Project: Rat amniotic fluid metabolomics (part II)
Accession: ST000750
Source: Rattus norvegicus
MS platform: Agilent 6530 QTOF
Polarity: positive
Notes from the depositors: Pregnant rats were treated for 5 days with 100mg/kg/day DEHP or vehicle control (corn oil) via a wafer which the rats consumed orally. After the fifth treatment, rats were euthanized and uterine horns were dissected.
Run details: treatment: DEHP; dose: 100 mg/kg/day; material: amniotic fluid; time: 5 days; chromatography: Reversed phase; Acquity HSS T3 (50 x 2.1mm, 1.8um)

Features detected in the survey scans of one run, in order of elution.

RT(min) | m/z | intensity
22.93 | 349.273 | 9.5e3
22.93 | 653.482 | 2.6e3
22.93 | 155.128 | 2.1e3
22.94 | 293.247 | 7.5e3
22.94 | 166.101 | 4.9e3
22.95 | 592.491 | 5.1e3
22.95 | 411.239 | 5.0e3
22.95 | 182.976 | 4.4e3
22.95 | 351.260 | 3.9e3
22.95 | 879.741 | 2.4e3
22.95 | 412.236 | 2.2e3
22.95 | 355.238 | 2.2e3
22.96 | 267.268 | 5.4e3
22.96 | 565.411 | 4.0e3
22.96 | 511.360 | 2.5e3
22.97 | 465.372 | 7.1e3
22.97 | 421.314 | 2.8e3
22.97 | 497.393 | 1.9e3
22.98 | 286.254 | 8.4e3
22.98 | 711.546 | 3.3e3
22.98 | 688.548 | 2.7e3
22.98 | 533.381 | 2.6e3
22.98 | 305.017 | 2.6e3
22.98 | 929.755 | 2.2e3
22.98 | 214.641 | 2.1e3
22.98 | 203.056 | 1.9e3
22.98 | 380.283 | 2.0e3
22.99 | 379.285 | 5.9e3
22.99 | 127.980 | 4.6e3
22.99 | 64.016 | 2.6e3
22.99 | 688.554 | 2.4e3
22.99 | 457.331 | 2.2e3
23.00 | 350.241 | 1.1e4
23.00 | 127.956 | 7.0e3
23.00 | 169.987 | 5.1e3
23.00 | 175.623 | 4.1e3
23.00 | 628.411 | 2.6e3
23.01 | 347.227 | 9.2e3
23.01 | 584.381 | 4.4e3
23.01 | 187.640 | 3.6e3
23.01 | 606.898 | 2.5e3
23.01 | 650.418 | 2.2e3
23.01 | 449.360 | 2.1e3
23.01 | 191.022 | 2.0e3
23.01 | 420.281 | 1.9e3
23.02 | 154.103 | 8.1e3
23.02 | 562.371 | 5.3e3
23.02 | 367.199 | 3.6e3
23.02 | 174.117 | 3.0e3
23.02 | 593.353 | 1.9e3
23.03 | 174.618 | 1.1e4
23.03 | 518.345 | 6.9e3
23.03 | 540.357 | 6.6e3
23.03 | 144.977 | 5.2e3
23.03 | 187.984 | 4.7e3
23.03 | 360.322 | 4.6e3
23.03 | 527.321 | 3.1e3
23.03 | 549.337 | 2.7e3
23.03 | 571.347 | 2.4e3
23.03 | 552.364 | 2.4e3
23.03 | 128.982 | 2.2e3
23.03 | 168.016 | 2.0e3
23.03 | 347.289 | 8.1e3
23.03 | 496.332 | 7.1e3
23.03 | 474.319 | 5.4e3
23.03 | 452.307 | 3.8e3
23.03 | 439.318 | 3.3e3
23.04 | 389.246 | 4.3e3
23.04 | 146.958 | 3.7e3
23.04 | 453.331 | 2.7e3
23.05 | 430.294 | 2.8e3
23.05 | 457.328 | 2.0e3
23.06 | 463.354 | 4.6e3
23.06 | 749.538 | 2.2e3
23.06 | 705.514 | 2.2e3
23.07 | 427.221 | 5.9e3
23.07 | 483.343 | 3.3e3
23.07 | 464.364 | 3.3e3
23.07 | 661.478 | 3.0e3
23.07 | 374.305 | 2.8e3
23.07 | 346.305 | 2.1e3
23.07 | 155.128 | 2.0e3
23.08 | 381.224 | 1.1e4
23.08 | 436.343 | 8.4e3
23.08 | 397.241 | 8.4e3
23.08 | 311.235 | 5.3e3
23.08 | 74.097 | 5.0e3
23.08 | 803.543 | 4.4e3
23.08 | 386.251 | 3.5e3
23.08 | 199.124 | 3.3e3
23.08 | 475.241 | 2.9e3
23.08 | 617.461 | 2.8e3
23.08 | 493.209 | 2.6e3
23.08 | 305.020 | 2.5e3
23.08 | 573.433 | 2.4e3
23.08 | 71.086 | 2.4e3
23.08 | 149.021 | 2.0e3
23.08 | 465.374 | 3.5e3
23.08 | 211.933 | 2.4e3
23.08 | 235.633 | 1.9e3
23.09 | 485.375 | 3.2e3
23.09 | 337.263 | 3.0e3
23.09 | 529.407 | 2.5e3
23.11 | 181.111 | 6.1e3
23.11 | 497.366 | 6.0e3
23.11 | 336.289 | 6.0e3
23.11 | 231.089 | 5.1e3
23.11 | 637.452 | 4.3e3
23.11 | 235.169 | 4.0e3
23.11 | 340.235 | 2.9e3
23.11 | 357.227 | 2.4e3
23.11 | 221.149 | 2.4e3
23.12 | 307.252 | 2.1e3
23.12 | 195.136 | 1.9e3
23.14 | 314.237 | 6.6e3
23.14 | 485.358 | 4.3e3
23.14 | 373.242 | 4.2e3
23.15 | 263.236 | 3.6e3
23.15 | 317.246 | 3.1e3
23.15 | 305.250 | 2.2e3
23.16 | 127.967 | 6.5e3
23.16 | 381.298 | 2.0e3
23.17 | 465.368 | 5.7e3
23.17 | 355.253 | 5.1e3
23.17 | 453.248 | 3.7e3
23.17 | 453.184 | 3.6e3
23.17 | 381.204 | 3.2e3
23.17 | 343.741 | 2.8e3
23.17 | 307.259 | 2.1e3
23.17 | 412.235 | 1.9e3
23.18 | 369.232 | 1.1e4
23.18 | 427.250 | 8.2e3
23.18 | 334.308 | 7.9e3
23.18 | 421.254 | 5.8e3
23.18 | 312.325 | 5.8e3
23.18 | 391.215 | 5.5e3
23.18 | 380.224 | 4.6e3
23.18 | 304.259 | 4.6e3
23.18 | 434.211 | 4.5e3
23.18 | 439.280 | 4.0e3
23.18 | 327.220 | 3.7e3
23.18 | 380.295 | 3.5e3
23.18 | 501.381 | 3.2e3
23.18 | 682.504 | 2.4e3
23.18 | 971.807 | 2.0e3
23.18 | 203.144 | 6.3e3
23.18 | 408.253 | 6.1e3
23.18 | 647.454 | 5.3e3
23.18 | 390.334 | 4.7e3
23.18 | 444.257 | 4.0e3
23.18 | 567.422 | 3.8e3
23.18 | 321.243 | 2.4e3
23.18 | 440.183 | 2.0e3
23.19 | 463.324 | 6.1e3
23.19 | 162.116 | 3.9e3
23.19 | 211.607 | 3.8e3
23.19 | 224.606 | 3.7e3
23.19 | 879.739 | 2.4e3
23.19 | 441.274 | 2.4e3
23.20 | 127.956 | 7.7e3
23.20 | 673.579 | 4.4e3
23.20 | 170.993 | 2.0e3
23.21 | 182.972 | 4.4e3
23.21 | 605.237 | 2.5e3
23.22 | 457.329 | 2.2e3
23.23 | 645.292 | 9.5e3
23.23 | 678.531 | 6.9e3
23.23 | 660.561 | 5.9e3
23.23 | 613.266 | 4.7e3
23.23 | 607.252 | 3.6e3
23.23 | 667.274 | 2.8e3
23.23 | 142.031 | 2.0e3
23.23 | 581.240 | 1.9e3
23.23 | 698.659 | 8.2e3
23.23 | 759.626 | 7.7e3
23.23 | 777.599 | 5.1e3
23.23 | 442.264 | 5.1e3
23.23 | 525.982 | 4.3e3
23.23 | 724.592 | 3.2e3
23.23 | 190.645 | 2.6e3
23.23 | 435.278 | 2.6e3
23.23 | 769.570 | 2.2e3
23.23 | 438.269 | 2.1e3
23.23 | 997.891 | 2.0e3
23.23 | 420.282 | 2.0e3
23.23 | 770.586 | 1.9e3
23.24 | 440.267 | 9.8e3
23.24 | 376.300 | 6.6e3
23.24 | 412.266 | 6.0e3
23.24 | 344.349 | 5.2e3
23.24 | 399.258 | 4.6e3
23.24 | 681.682 | 4.4e3
23.24 | 419.288 | 3.9e3
23.24 | 240.628 | 3.3e3
23.24 | 414.264 | 3.0e3
23.24 | 465.289 | 3.0e3
23.24 | 749.596 | 2.6e3
23.24 | 398.258 | 2.5e3
23.24 | 767.570 | 2.5e3
23.24 | 731.587 | 2.0e3
23.25 | 399.261 | 4.5e3
23.25 | 603.368 | 3.7e3
23.25 | 349.244 | 3.5e3
23.25 | 407.319 | 3.0e3
23.26 | 349.239 | 3.4e3
23.26 | 401.336 | 2.6e3
23.26 | 385.253 | 2.6e3
23.27 | 200.134 | 2.7e3
23.28 | 365.263 | 2.6e3
23.28 | 345.279 | 1.2e4
23.28 | 155.127 | 2.2e3
23.28 | 161.972 | 2.0e3
23.28 | 383.242 | 2.0e3
23.28 | 351.261 | 1.9e3
23.29 | 127.969 | 6.3e3
23.30 | 127.957 | 7.8e3
23.30 | 185.112 | 5.5e3
23.30 | 182.972 | 4.4e3
23.30 | 686.449 | 2.1e3
23.30 | 337.241 | 1.9e3
23.31 | 664.437 | 3.3e3
23.31 | 579.393 | 2.7e3
23.31 | 229.944 | 2.0e3
23.32 | 642.423 | 4.7e3
23.32 | 117.955 | 2.2e3
23.32 | 211.934 | 2.1e3
23.33 | 463.356 | 1.2e4
23.33 | 290.238 | 1.1e4
23.33 | 196.136 | 1.0e4
23.33 | 598.398 | 7.0e3
23.33 | 620.410 | 6.4e3
23.33 | 310.752 | 4.5e3
23.33 | 220.648 | 4.3e3
23.33 | 319.200 | 3.8e3
23.33 | 271.263 | 2.6e3
23.33 | 343.193 | 2.2e3
23.33 | 311.247 | 2.0e3
23.34 | 554.372 | 9.8e3
23.34 | 576.384 | 7.8e3
23.34 | 423.341 | 2.5e3
23.35 | 585.357 | 3.3e3
23.35 | 376.352 | 2.9e3
23.35 | 128.982 | 2.2e3
23.35 | 354.371 | 1.9e3
23.36 | 532.359 | 9.8e3
23.36 | 182.975 | 4.3e3
23.36 | 563.342 | 3.4e3
23.36 | 343.260 | 2.3e3
23.36 | 221.147 | 2.2e3
23.36 | 375.252 | 2.0e3
23.37 | 510.346 | 9.7e3
23.37 | 488.333 | 7.8e3
23.37 | 127.981 | 6.3e3
23.37 | 393.284 | 4.7e3
23.37 | 541.332 | 4.1e3
23.37 | 395.223 | 2.7e3
23.37 | 997.714 | 2.1e3
23.37 | 200.633 | 2.0e3
23.37 | 953.689 | 1.9e3
23.38 | 519.320 | 3.7e3
23.38 | 466.820 | 3.3e3
23.38 | 205.124 | 2.8e3
23.38 | 337.236 | 2.4e3
23.38 | 909.645 | 2.3e3
23.38 | 142.030 | 2.1e3
23.38 | 97.970 | 2.0e3
23.38 | 465.371 | 1.1e4
23.38 | 497.307 | 3.5e3
23.38 | 295.195 | 3.4e3
23.38 | 687.550 | 2.8e3
23.38 | 395.311 | 2.5e3
23.38 | 597.395 | 2.1e3
23.39 | 444.307 | 3.6e3
23.39 | 200.135 | 2.2e3
23.39 | 865.621 | 2.2e3
23.40 | 422.310 | 3.0e3
23.40 | 571.397 | 2.7e3
23.40 | 821.598 | 2.6e3
23.40 | 133.971 | 2.0e3
23.41 | 777.568 | 2.6e3
23.41 | 455.342 | 2.1e3
23.43 | 316.253 | 7.6e3
23.43 | 611.411 | 5.2e3
23.43 | 733.544 | 4.1e3
23.43 | 501.356 | 3.2e3
23.43 | 319.256 | 2.6e3
23.43 | 152.947 | 4.0e3
23.43 | 689.524 | 3.3e3
23.44 | 645.495 | 2.8e3
23.44 | 423.336 | 2.5e3
23.44 | 319.197 | 2.3e3
23.44 | 255.944 | 2.1e3
23.45 | 347.294 | 6.7e3
23.45 | 369.276 | 6.4e3
23.45 | 601.465 | 2.8e3
23.45 | 178.950 | 2.1e3
23.46 | 421.330 | 8.6e3
23.47 | 473.360 | 6.2e3
23.47 | 557.440 | 2.4e3
23.47 | 433.330 | 2.2e3
23.47 | 97.972 | 1.9e3
23.48 | 158.996 | 2.8e3
23.48 | 100.962 | 2.6e3
23.48 | 513.412 | 2.4e3
23.48 | 381.331 | 2.8e3
23.49 | 633.356 | 7.1e3
23.49 | 469.383 | 3.1e3
23.49 | 425.361 | 3.1e3
23.49 | 128.980 | 2.1e3
23.50 | 127.967 | 8.2e3
23.50 | 673.581 | 4.9e3
23.50 | 467.381 | 2.0e3
23.53 | 378.255 | 5.7e3
23.53 | 455.324 | 3.1e3
23.53 | 251.162 | 2.1e3
23.53 | 717.556 | 4.2e3
23.53 | 445.369 | 3.6e3
23.53 | 271.679 | 2.6e3
23.53 | 467.376 | 2.6e3
23.54 | 205.988 | 2.4e3
23.55 | 168.016 | 2.0e3
23.55 | 202.997 | 2.0e3
23.57 | 425.339 | 7.2e3
23.57 | 210.168 | 2.8e3
23.57 | 128.977 | 1.9e3
23.57 | 170.990 | 1.9e3
23.58 | 127.956 | 8.5e3
23.58 | 156.986 | 3.4e3
23.58 | 117.955 | 2.1e3
23.58 | 454.338 | 3.2e3
23.58 | 181.124 | 2.1e3
23.58 | 531.816 | 2.0e3
23.59 | 185.110 | 6.0e3
23.59 | 351.256 | 3.4e3
23.59 | 451.287 | 2.0e3
23.59 | 149.953 | 2.0e3
23.59 | 142.032 | 2.0e3
23.60 | 675.544 | 1.1e4
23.60 | 272.946 | 3.0e3
23.60 | 309.209 | 2.8e3
23.60 | 698.567 | 2.7e3
23.60 | 305.018 | 2.6e3
23.60 | 399.228 | 2.0e3
23.60 | 133.972 | 2.0e3
23.61 | 697.580 | 1.1e4
23.61 | 157.083 | 2.1e3
23.61 | 267.165 | 1.9e3
23.62 | 453.334 | 9.3e3
23.62 | 395.287 | 3.9e3
23.62 | 117.959 | 2.2e3
23.63 | 206.133 | 4.2e3
23.63 | 393.753 | 2.6e3
23.63 | 373.309 | 2.1e3
23.63 | 318.940 | 2.1e3
23.63 | 366.373 | 6.8e3
23.63 | 437.361 | 2.9e3
23.63 | 158.995 | 2.5e3
23.63 | 748.549 | 2.3e3
23.64 | 103.962 | 2.4e3
23.65 | 188.978 | 6.3e3
23.65 | 167.064 | 5.5e3
23.65 | 229.944 | 2.6e3
23.65 | 879.740 | 2.2e3
23.66 | 214.918 | 7.0e3
23.67 | 358.732 | 6.7e3
23.67 | 678.506 | 6.7e3
23.67 | 127.981 | 6.3e3
23.67 | 700.491 | 3.6e3
23.67 | 698.583 | 2.0e3
23.68 | 144.976 | 5.3e3
23.68 | 135.927 | 5.0e3
23.68 | 290.931 | 2.0e3
23.68 | 611.408 | 5.5e3
23.68 | 161.971 | 2.9e3
23.69 | 385.307 | 2.9e3
23.70 | 182.971 | 4.3e3
23.70 | 450.792 | 2.6e3
23.70 | 785.516 | 2.4e3
23.71 | 907.772 | 7.8e3
23.71 | 370.350 | 6.1e3
23.71 | 884.607 | 2.5e3
23.71 | 379.746 | 2.5e3
23.71 | 191.021 | 2.1e3
23.72 | 884.758 | 2.0e3
23.73 | 727.561 | 3.2e3
23.73 | 139.987 | 5.1e3
23.73 | 908.776 | 4.4e3
23.74 | 853.726 | 4.0e3
23.75 | 147.954 | 5.4e3
23.75 | 929.755 | 3.5e3
23.75 | 309.210 | 2.6e3
23.76 | 174.957 | 1.1e4
23.77 | 726.506 | 5.3e3
23.77 | 146.960 | 2.7e3
23.78 | 704.527 | 9.7e3
23.78 | 711.551 | 4.7e3
23.78 | 726.511 | 4.6e3
23.78 | 728.543 | 2.5e3
23.78 | 286.930 | 2.0e3
23.79 | 167.067 | 5.2e3
